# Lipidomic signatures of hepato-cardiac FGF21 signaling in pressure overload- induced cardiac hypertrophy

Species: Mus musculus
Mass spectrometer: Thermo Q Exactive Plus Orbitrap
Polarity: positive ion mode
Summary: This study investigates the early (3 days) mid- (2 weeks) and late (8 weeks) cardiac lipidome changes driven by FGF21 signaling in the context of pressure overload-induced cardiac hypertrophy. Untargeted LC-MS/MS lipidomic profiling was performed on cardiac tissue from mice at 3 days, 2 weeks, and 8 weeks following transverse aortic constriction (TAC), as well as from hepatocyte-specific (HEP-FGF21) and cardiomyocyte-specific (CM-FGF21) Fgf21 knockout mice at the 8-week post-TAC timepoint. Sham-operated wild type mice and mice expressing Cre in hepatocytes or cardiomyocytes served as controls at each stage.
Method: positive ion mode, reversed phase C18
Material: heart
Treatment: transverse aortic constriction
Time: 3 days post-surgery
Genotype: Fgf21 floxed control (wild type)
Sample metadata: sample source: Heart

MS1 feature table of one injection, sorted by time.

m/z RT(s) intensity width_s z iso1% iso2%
830.4712 284 8.2e4 7 - - -
985.5289 284 7.7e4 6 1 51 -
528.4987 284 7.7e4 5 - - -
376.3128 284 1.3e6 6 2 47 -
754.5383 284 6.3e5 9 1 44 10
429.3724 284 4.8e5 6 1 26 -
816.5539 284 1.8e5 9 1 49 -
826.5358 287 1.3e5 9 - - -
425.4907 287 1.0e5 132 - - -
675.5438 288 1.1e6 7 1 40 8
854.5698 288 3.1e5 7 1 54 14
850.5747 288 2.0e5 9 1 57 -
697.5254 288 9.9e4 8 1 40 -
536.4887 288 6.5e4 4 - - -
927.4969 289 9.6e4 5 1 49 -
623.5033 290 7.8e5 5 1 42 11
415.9773 290 6.9e5 6 3 75 -
905.5148 290 2.9e5 6 1 52 20
1245.9189 290 2.5e5 6 1 82 38
883.5329 290 2.1e5 5 1 59 -
707.5567 290 1.9e5 5 1 47 -
928.5906 290 1.2e5 6 1 49 -
422.2746 290 7.1e4 50 - - -
790.5378 290 2.8e5 8 1 53 14
830.5698 292 2.2e5 9 1 49 15
836.5913 292 1.1e5 7 1 50 48
868.5072 292 8.6e4 7 1 45 -
800.5196 292 1.1e6 6 1 45 11
885.4975 292 1.2e5 8 1 52 -
599.5033 292 8.9e4 6 1 40 -
195.1225 293 1.5e5 13 - - -
788.5426 293 7.6e4 8 1 41 -
816.4945 293 6.6e4 6 - - -
762.5437 295 9.3e4 10 - - -
323.4920 296 9.1e4 6 - - -
430.6527 297 1.3e6 7 3 81 -
1289.9445 297 6.7e5 7 1 79 32
649.5189 297 2.5e5 6 1 49 -
926.5750 297 2.3e5 6 1 53 -
678.5068 297 1.7e5 9 1 39 -
931.5306 297 1.1e5 5 1 56 -
323.2411 297 1.1e5 6 2 51 -
909.5488 297 6.4e4 6 - - -
812.5586 298 6.3e5 8 1 56 -
802.5369 298 2.5e5 7 1 51 -
195.1225 298 1.5e5 6 - - -
468.4043 299 4.0e5 6 1 27 -
858.5040 299 1.5e5 6 1 52 -
836.5222 300 1.2e6 6 1 52 15
723.5409 300 3.5e5 7 1 43 -
822.5632 300 7.0e4 11 - - -
448.4355 301 2.6e5 5 1 26 -
337.2729 301 1.7e5 7 1 26 -
806.5134 301 1.4e5 7 1 47 -
518.5139 301 7.9e4 3 - - -
766.5374 301 7.3e4 9 - - -
773.5332 301 6.8e4 7 - - -
339.2887 302 2.2e5 8 1 21 -
790.5595 302 1.3e5 7 1 40 -
420.2955 302 7.3e4 203 - - -
795.5152 302 6.2e4 7 - - -
705.5539 302 2.6e5 6 1 40 -
808.5122 302 1.8e5 14 1 54 -
912.6217 302 1.1e5 8 1 61 -
812.5223 303 1.3e5 6 1 55 -
870.5995 303 1.3e5 7 1 60 -
762.5070 304 2.2e5 8 1 52 -
884.4934 305 8.1e4 12 - - -
766.5539 305 7.4e4 10 - - -
434.2748 306 7.2e4 276 - - -
816.5525 306 5.0e5 7 1 52 -
911.5127 306 1.8e5 14 1 53 17
814.5741 307 3.2e5 10 1 54 12
894.5221 307 1.2e5 12 1 61 -
907.4764 307 8.0e4 11 1 59 -
408.2592 307 7.7e4 277 - - -
862.6063 308 9.1e5 7 1 53 14
842.5091 308 1.9e5 11 1 56 -
848.5928 308 1.0e5 7 1 54 -
905.5940 308 9.0e4 6 - - -
918.6060 308 8.9e4 6 1 45 -
599.5033 309 1.5e6 6 1 39 8
876.5591 309 8.2e5 6 1 47 -
859.5327 309 3.7e5 6 1 47 16
881.5148 309 3.3e5 7 1 53 15
903.4955 309 1.0e5 6 1 47 -
960.6526 309 6.2e4 4 - - -
938.6382 309 6.2e4 8 - - -
736.4911 309 1.1e6 6 1 43 9
864.5892 309 8.4e5 9 1 57 22
728.5223 309 1.2e5 9 1 38 -
758.4732 310 1.1e5 6 1 48 -
549.4620 310 6.7e4 3 - - -
553.8940 311 6.2e5 14 2 72 -
834.5274 311 3.3e5 13 - - -
788.5237 311 6.6e4 7 - - -
1106.7817 312 1.6e5 13 1 65 -
623.5030 312 1.6e5 7 1 50 -
812.5424 312 1.3e5 7 1 54 -
776.5207 312 9.8e4 5 - - -
872.5783 312 7.2e4 5 1 62 -
704.5225 314 4.9e5 14 1 41 -
1289.9433 314 2.6e5 8 1 84 37
907.5285 314 2.0e5 6 1 64 -
937.5271 314 1.7e5 4 - - -
798.5645 314 1.2e5 14 1 58 -
542.5656 314 1.1e5 81 - - -
645.4755 315 1.3e6 7 2 76 -
430.6522 315 4.6e5 8 3 106 -
846.5956 315 1.7e5 9 1 84 -
930.6063 315 1.2e5 5 - - -
818.5691 315 9.4e4 7 - - -
874.6061 316 3.7e5 15 - - -
889.6029 316 2.3e5 15 - - -
963.6796 316 1.2e5 3 - - -
870.5272 316 9.0e4 3 - - -
1267.3309 316 3.2e5 11 - - -
1273.8084 316 2.7e5 8 - - -
849.5346 316 2.5e5 5 1 50 -
330.9277 316 1.7e5 7 3 74 -
768.5509 316 1.4e5 9 - - -
738.5079 316 1.3e5 5 - - -
770.5122 318 1.4e6 6 1 45 16
495.8882 318 1.3e6 6 2 62 -
885.5473 318 7.8e5 6 1 56 33
902.5513 318 3.5e5 6 1 64 -
788.5557 318 2.7e5 7 1 53 -
990.7709 318 2.7e5 6 - - -
835.5299 318 2.6e5 8 1 73 -
933.4940 318 2.0e5 15 1 73 -
855.5543 318 1.8e5 13 - - -
831.3489 318 1.7e5 7 - - -
932.4947 318 1.4e5 13 - - -
369.5979 318 9.5e4 7 - - -
384.2743 318 6.2e4 209 - - -
833.5575 319 1.0e6 7 1 21 -
575.5020 319 9.4e5 7 1 39 -
808.5873 319 4.9e5 6 1 67 -
207.7658 319 4.8e5 7 - - -
1308.3032 319 2.4e5 8 - - -
207.7628 319 2.1e5 7 - - -
1308.8040 319 1.8e5 9 - - -
1264.3204 319 1.6e5 7 1 59 -
842.0563 319 1.5e5 9 2 61 -
850.5917 319 1.2e5 12 - - -
1256.3375 319 1.2e5 9 2 134 -
858.5290 319 1.1e5 9 2 163 -
829.5716 319 8.3e4 8 - - -
207.5143 319 7.2e4 6 - - -
211.1993 319 6.6e4 6 - - -
812.5224 320 1.4e6 7 1 54 17
829.7833 320 1.7e5 6 2 67 -
947.6453 320 1.3e5 10 - - -
1273.3085 320 9.6e4 7 - - -
868.5047 320 8.5e4 14 - - -
837.6151 321 8.6e5 7 1 51 17
419.3124 321 8.2e5 7 2 50 -
1274.3094 321 4.6e5 7 2 92 -
1267.8315 322 3.9e5 11 2 101 -
434.7607 322 1.1e5 9 - - -
748.5417 322 6.9e4 168 - - -
212.1280 322 6.3e4 159 - - -
850.0391 322 2.2e5 10 - - -
1264.8235 322 1.5e5 8 - - -
1304.2870 322 1.0e5 6 - - -
1302.7866 322 8.7e4 5 - - -
651.5347 322 8.2e4 4 - - -
743.5413 322 8.1e4 5 - - -
238.1433 322 6.5e4 51 - - -
165.1465 322 6.4e4 53 - - -
784.4874 323 2.0e5 10 - - -
875.6082 323 1.6e5 15 1 34 -
963.6794 323 1.5e5 10 1 63 -
742.5391 323 9.6e4 13 - - -
549.4867 323 8.9e4 10 - - -
874.5838 323 6.3e4 3 - - -
868.5222 324 5.3e5 17 1 60 -
853.0478 324 2.3e5 14 - - -
1303.7891 324 1.4e5 12 - - -
1001.4782 324 6.5e4 7 - - -
762.5422 325 6.2e5 8 1 60 -
888.5994 325 3.8e5 16 - - -
914.5186 325 9.0e4 9 - - -
234.0967 325 6.6e4 36 - - -
852.5306 325 3.8e5 17 1 56 -
752.5190 325 2.7e5 8 1 39 -
937.5273 325 2.3e5 11 1 60 -
920.5379 325 2.1e5 11 1 49 -
344.2271 325 1.7e5 56 - - -
297.2418 325 8.1e4 53 - - -
788.5898 326 1.1e5 8 1 51 -
826.5378 327 3.0e5 8 1 43 -
862.6040 327 1.8e5 9 1 56 -
838.5348 328 2.7e5 7 1 63 -
910.5088 328 9.1e4 12 1 68 -
842.5074 328 6.7e4 6 - - -
342.2115 328 6.4e4 47 - - -
601.5186 328 1.5e6 7 1 43 8
171.1852 328 1.2e6 63 - - -
1034.7963 328 9.5e5 7 1 67 22
878.5738 328 7.5e5 7 1 50 -
345.6032 328 3.4e5 6 3 62 -
883.5299 328 2.6e5 7 1 50 -
838.6036 328 1.1e5 9 1 43 -
920.6194 328 6.5e4 4 - - -
290.1955 328 6.4e4 53 - - -
637.5181 328 6.1e4 4 - - -
861.5463 329 3.3e5 7 1 51 -
711.5410 329 3.2e5 8 1 45 -
195.1224 329 1.6e5 16 - - -
625.5875 330 1.0e5 4 - - -
820.5284 330 8.5e4 6 1 55 -
638.5831 330 7.9e4 4 - - -
820.5848 331 1.1e5 22 - - -
790.5379 331 9.4e4 8 1 55 -
211.1932 331 9.3e4 11 - - -
721.5857 332 2.5e5 8 1 46 -
881.6026 332 1.8e5 7 - - -
844.5072 332 1.4e5 7 1 48 -
909.6317 333 3.4e5 8 1 56 20
867.5849 333 3.2e5 8 1 55 15
839.5541 333 3.1e5 10 - - -
764.5391 333 2.9e5 6 1 49 -
623.5031 333 2.8e5 10 1 44 -
923.6474 333 2.5e5 9 1 54 -
778.5544 333 1.5e5 6 1 59 -
822.5279 333 1.5e5 12 1 44 -
840.5878 333 1.3e5 14 1 57 -
722.4906 333 9.5e4 6 - - -
810.5276 333 8.7e4 7 - - -
694.4589 333 7.9e4 12 - - -
677.4333 333 7.6e4 5 - - -
882.5227 333 6.1e4 4 - - -
814.5355 334 1.2e6 6 1 52 7
850.6057 334 5.7e5 10 1 48 14
834.5995 334 3.4e5 9 1 58 22
599.5031 334 1.1e5 11 1 37 -
899.5124 334 9.2e4 6 - - -
788.5577 335 7.3e5 4 - - -
1249.7385 335 1.8e5 5 1 63 28
582.4723 335 1.1e5 5 - - -
385.3454 335 8.4e4 5 - - -
1227.7565 335 8.1e4 6 1 67 -
816.5539 336 2.0e5 9 1 68 -
882.6031 337 2.6e5 11 1 63 -
832.4857 337 2.2e5 11 1 46 -
776.5594 337 9.3e4 13 1 75 -
420.2948 337 7.9e4 51 - - -
612.5556 337 7.5e4 10 - - -
867.5662 337 7.2e4 6 - - -
880.5838 337 6.5e5 8 1 56 -
906.5997 337 4.8e5 8 1 51 20
445.3669 337 1.1e5 11 - - -
896.6158 337 9.9e4 10 - - -
158.1649 337 8.3e4 55 - - -
556.4415 337 7.0e4 51 - - -
298.1853 337 6.5e4 52 - - -
875.6259 339 6.4e5 6 1 49 17
194.1173 339 4.9e5 57 - - -
889.6420 339 2.5e5 7 - - -
826.4777 339 2.3e5 6 1 43 -
625.5188 339 2.2e5 6 1 46 -
766.5384 339 1.6e5 7 1 44 -
846.5743 339 1.2e5 7 1 49 64
891.6482 339 6.2e4 4 - - -
346.2580 339 6.2e4 49 - - -
272.2578 339 6.1e4 48 - - -
764.5586 340 1.5e6 8 1 42 9
647.5027 340 4.9e5 6 1 44 -
692.5221 340 2.5e5 7 1 36 -
845.4396 340 1.1e5 10 1 54 -
516.3315 340 9.4e4 50 - - -
836.5426 340 7.5e4 12 - - -
704.5173 340 7.1e4 41 - - -
949.6627 341 1.7e5 12 - - -
404.4087 341 1.1e5 6 - - -
844.4406 341 8.0e4 6 - - -
430.3884 341 7.5e4 51 - - -
158.0962 341 7.1e4 48 - - -
864.6210 342 1.1e6 9 1 58 15
865.5691 342 3.2e5 9 1 55 -
914.6369 342 1.3e5 11 1 54 -
783.5633 342 3.6e5 8 1 18 -
893.6004 342 2.5e5 12 1 65 -
649.5189 342 2.4e5 11 1 51 -
935.6469 342 2.1e5 12 1 68 23
746.5117 342 2.0e5 8 - - -
844.5242 342 1.9e5 11 1 56 -
848.5426 342 1.1e5 8 1 69 -
921.6313 342 6.3e4 6 - - -
828.5503 343 1.5e6 9 1 47 -
838.6056 343 2.8e5 10 1 47 21
907.6177 343 1.6e5 10 1 61 -
950.6662 343 9.5e4 12 - - -
798.5644 343 8.9e4 8 - - -
784.5852 343 8.1e4 8 - - -
211.1325 343 6.8e4 53 - - -
790.5744 344 1.3e6 17 1 49 -
738.5067 344 9.7e5 6 1 41 9
765.0522 344 4.3e5 8 1 48 -
802.5364 344 3.7e5 13 1 48 -
878.5662 344 2.8e5 11 - - -
805.5398 344 1.3e5 4 - - -
715.5744 344 1.3e5 10 1 38 -
383.0288 344 1.2e5 7 2 52 -
383.2795 344 1.1e5 8 - - -
794.5096 344 9.1e4 13 - - -
870.5230 344 9.1e4 11 - - -
913.5281 344 7.0e4 12 - - -
760.4885 344 6.5e4 4 - - -
510.3698 345 5.0e5 8 3 117 -
814.6056 345 3.7e5 15 1 53 13
850.2498 345 1.1e5 4 1 64 73
778.5368 345 7.9e5 20 1 43 -
688.4903 345 7.2e4 7 - - -
762.5073 347 9.1e5 8 1 47 9
288.1799 347 7.0e4 51 - - -
769.4992 348 7.0e5 9 1 40 8
747.5175 348 6.1e5 9 1 48 11
792.5752 348 5.5e5 8 1 36 -
854.5668 348 4.2e5 9 1 57 -
848.6372 348 2.5e5 8 1 45 -
890.6380 348 2.4e5 9 1 53 -
834.6195 348 2.0e5 8 1 42 -
734.5781 348 1.9e5 6 1 44 -
195.1224 348 1.7e5 17 - - -
741.5517 348 1.3e5 9 - - -
334.2214 348 1.0e5 51 - - -
784.4895 348 8.7e4 6 - - -
720.4967 350 8.0e5 7 1 44 11
840.5504 350 2.9e5 14 1 47 -
851.6342 350 2.0e5 6 - - -
791.4815 350 1.3e5 8 1 50 -
742.4789 350 8.3e4 7 - - -
517.9024 351 1.0e6 8 2 71 -
1034.7972 351 5.5e5 7 1 63 22
625.5878 351 1.5e5 6 1 39 -
738.5430 351 1.1e5 12 1 49 -
168.1019 351 6.2e4 327 - - -
562.5194 351 1.5e5 6 1 42 -
638.5832 351 1.4e5 6 1 52 -
345.6034 351 1.1e5 8 3 65 -
667.6345 351 8.6e4 4 - - -
639.6030 351 7.9e4 5 - - -
624.5674 351 6.6e4 4 - - -
613.5190 352 2.6e5 8 1 40 -
846.5996 352 1.9e5 10 1 57 -
890.5750 352 1.5e5 5 1 52 -
162.1276 352 6.7e4 314 - - -
895.5299 352 6.5e4 4 - - -
627.5346 353 1.9e5 7 1 52 -
866.5899 353 1.4e5 7 - - -
904.5908 353 1.2e5 7 1 47 -
394.2865 354 2.0e5 9 - - -
873.5447 354 7.8e4 13 - - -
750.5075 355 1.0e6 7 1 46 13
787.0651 355 8.9e5 9 2 86 -
772.4899 355 1.0e5 6 1 38 -
525.0456 356 9.7e5 9 3 106 -
836.5561 356 4.4e5 11 1 51 15
872.6272 356 2.4e5 9 1 51 18
394.0356 356 2.2e5 8 2 52 -
773.5338 356 1.2e5 9 1 35 -
760.5850 356 6.2e4 10 - - -
840.6218 357 1.3e6 10 1 51 13
820.5249 357 3.1e5 12 1 49 -
795.5137 357 1.1e5 13 1 43 -
885.4930 357 8.2e4 9 1 63 -
838.5375 357 7.0e4 4 - - -
790.5586 358 2.8e5 8 1 44 -
718.5383 358 2.7e5 17 1 39 -
889.5286 358 2.0e5 12 1 46 -
826.6069 358 1.8e5 10 1 49 -
872.5383 358 1.5e5 11 - - -
862.5088 358 9.5e4 8 1 52 -
852.5301 358 7.9e4 15 - - -
781.5422 358 7.6e4 8 - - -
810.6005 358 7.3e4 12 - - -
805.0532 358 6.4e4 6 - - -
1004.7603 358 6.3e4 7 1 77 -
714.5071 359 2.6e5 8 1 45 -
915.6790 359 8.0e4 9 1 64 -
760.5654 359 7.2e4 28 - - -
180.1016 359 7.1e4 52 - - -
722.5755 359 6.2e4 4 - - -
426.3208 359 3.0e5 6 2 45 -
742.5751 359 8.4e4 10 1 56 -
182.1901 359 7.0e4 51 - - -
318.3148 359 6.7e4 53 - - -
851.6348 360 4.6e5 6 1 57 14
746.5127 361 7.0e5 8 - - -
554.4776 361 1.0e5 5 - - -
768.4962 362 8.8e4 10 - - -
446.3105 362 8.7e4 51 - - -
376.2946 363 7.2e5 7 2 51 -
786.5051 363 3.8e5 8 1 51 -
836.5197 363 1.9e5 7 1 52 -
196.1330 364 9.2e4 7 - - -
808.4863 364 8.5e4 7 1 55 -
760.4899 364 7.9e4 6 - - -
